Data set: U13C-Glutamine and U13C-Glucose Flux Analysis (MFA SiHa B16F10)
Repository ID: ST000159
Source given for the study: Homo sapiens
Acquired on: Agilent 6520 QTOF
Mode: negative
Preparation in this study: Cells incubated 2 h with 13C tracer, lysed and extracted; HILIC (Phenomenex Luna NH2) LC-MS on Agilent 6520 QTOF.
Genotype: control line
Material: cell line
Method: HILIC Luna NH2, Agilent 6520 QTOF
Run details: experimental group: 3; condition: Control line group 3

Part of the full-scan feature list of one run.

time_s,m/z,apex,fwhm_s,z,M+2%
1706,261.128,1.1e3,38,-,-
1707,247.045,1.8e3,44,-,-
1707,475.298,1.1e3,50,-,-
1708,444.967,1.0e3,69,-,-
1708,661.200,9.8e2,69,-,-
1709,176.930,1.2e3,54,-,-
1709,120.037,1.2e3,10,-,-
1710,288.910,2.9e3,216,-,-
1710,410.246,1.8e3,57,-,-
1711,752.558,1.6e3,24,-,-
1712,177.038,2.0e3,67,-,-
1712,372.866,1.8e3,50,-,-
1713,369.241,1.4e3,20,-,-
1713,313.252,9.9e2,28,-,-
1714,465.146,1.5e3,6,-,-
1715,477.840,1.6e3,141,-,-
1715,999.920,1.6e3,30,-,-
1715,494.957,1.5e3,25,-,-
1715,134.974,1.2e3,55,-,-
1715,461.291,1.2e3,14,-,-
1716,367.244,3.0e3,41,-,-
1716,270.881,1.4e3,26,-,-
1716,449.281,1.1e3,21,-,-
1716,573.185,1.0e3,47,-,-
1717,553.194,1.8e3,31,-,-
1717,259.922,1.6e3,36,-,-
1717,150.938,1.2e3,9,-,-
1717,275.881,9.9e2,21,-,-
1717,330.293,9.8e2,10,-,-
1718,830.592,3.1e3,57,1,-
1718,192.069,1.7e3,83,-,-
1719,132.936,1.2e3,79,-,-
1720,447.262,1.2e3,10,-,-
1721,856.605,1.3e3,60,-,-
1722,177.041,1.6e3,6,-,-
1723,333.268,2.1e3,40,1,-
1723,602.235,1.7e3,38,-,-
1723,249.029,1.1e3,16,-,-
1723,209.068,1.1e3,49,-,-
1723,235.111,1.1e3,36,-,-
